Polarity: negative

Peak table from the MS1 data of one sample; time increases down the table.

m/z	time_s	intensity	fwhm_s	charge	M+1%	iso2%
440.011	146	2.5e1	4	-	-	-
751.025	147	7.9e0	3	-	-	-
396.037	147	1.8e1	3	-	-	-
161.046	148	5.4e1	3	-	-	-
508.093	148	3.2e1	3	-	-	-
101.027	148	3.0e1	3	-	-	-
113.026	148	2.2e1	5	-	-	-
373.042	148	2.6e1	4	-	-	-
103.923	149	1.1e1	3	-	-	-
134.986	149	1.3e1	6	-	-	-
335.135	149	1.0e1	3	-	-	-
449.113	151	2.7e1	3	-	-	-
102.952	151	1.7e1	7	-	-	-
372.050	151	1.2e1	5	-	-	-
343.106	152	3.4e1	3	-	-	-
152.905	152	1.1e1	5	-	-	-
338.089	154	3.8e1	2	-	-	-
146.938	154	8.1e0	9	-	-	-
852.019	155	1.6e1	3	-	-	-
195.033	155	1.2e1	4	-	-	-
406.518	155	7.2e1	2	-	-	-
485.993	155	6.6e1	3	-	-	-
837.039	155	4.1e1	3	-	-	-
458.943	155	3.9e1	5	-	-	-
259.020	155	2.8e1	3	-	-	-
425.032	155	1.7e1	4	-	-	-
835.051	156	5.3e1	3	-	-	-
631.893	156	8.1e0	4	-	-	-
358.033	156	6.8e1	9	-	-	-
431.125	157	3.6e1	3	-	-	-
162.987	157	9.1e0	6	-	-	-
114.059	159	2.5e1	4	-	-	-
341.096	159	7.0e1	3	-	-	-
382.106	159	6.9e1	2	-	-	-
479.037	159	2.7e1	4	-	-	-
156.896	159	8.1e0	7	-	-	-
103.924	160	1.1e1	6	-	-	-
472.990	161	1.4e1	4	-	-	-
480.033	161	1.0e1	4	-	-	-
461.137	162	2.5e1	4	-	-	-
218.107	163	5.0e1	3	-	-	-
146.082	163	1.3e1	3	-	-	-
206.979	163	1.3e1	3	-	-	-
500.128	163	7.1e0	3	-	-	-
727.199	164	5.4e1	3	-	-	-
137.010	164	4.6e1	15	-	-	-
358.030	165	5.6e1	17	-	-	-
296.002	165	2.6e1	4	-	-	-
477.027	166	1.7e1	4	-	-	-
280.961	166	1.7e1	2	-	-	-
121.035	166	1.4e1	4	-	-	-
160.043	166	2.4e1	2	-	-	-
116.930	166	2.1e1	6	-	-	-
422.033	168	1.2e1	3	-	-	-
134.991	169	1.2e1	4	-	-	-
359.018	169	3.8e1	3	-	-	-
503.931	169	2.4e1	3	-	-	-
383.955	170	4.6e1	2	-	-	-
451.054	171	1.8e1	4	-	-	-
578.991	172	1.9e1	3	-	-	-
414.095	173	3.7e1	2	-	-	-
412.013	173	2.4e1	2	-	-	-
102.948	173	2.2e1	6	-	-	-
422.034	173	9.3e0	4	-	-	-
137.012	173	4.7e1	23	-	-	-
675.076	173	1.7e1	4	-	-	-
103.921	173	1.3e1	12	-	-	-
162.987	174	1.3e1	6	-	-	-
206.972	174	1.1e1	12	-	-	-
146.936	175	9.1e0	5	-	-	-
533.152	176	1.4e1	3	-	-	-
463.050	177	4.3e1	4	-	-	-
162.899	177	1.0e1	5	-	-	-
1013.238	179	2.0e1	4	-	-	-
146.947	179	9.1e0	3	-	-	-
116.931	179	2.7e1	15	-	-	-
262.859	181	7.5e0	3	-	-	-
152.908	181	1.0e1	3	-	-	-
103.920	182	9.1e0	6	-	-	-
405.149	183	2.0e1	4	-	-	-
103.925	184	1.4e1	8	-	-	-
102.951	184	2.2e1	47	-	-	-
162.985	185	1.3e1	5	-	-	-
134.991	187	9.3e0	7	-	-	-
385.111	188	1.9e1	4	-	-	-
436.045	188	6.6e1	4	-	-	-
420.051	189	7.2e1	5	-	-	-
378.063	189	3.4e1	3	-	-	-
476.986	190	2.4e1	3	-	-	-
358.034	190	2.2e1	6	-	-	-
755.120	190	2.1e1	2	-	-	-
158.936	190	1.2e1	4	-	-	-
268.958	190	1.5e1	3	-	-	-
620.011	191	7.3e0	5	-	-	-
494.078	192	2.5e1	2	-	-	-
102.954	192	1.8e1	6	-	-	-
595.093	192	1.7e1	2	-	-	-
153.021	193	4.8e1	3	-	-	-
152.013	193	3.1e1	3	-	-	-
430.985	193	1.3e1	2	-	-	-
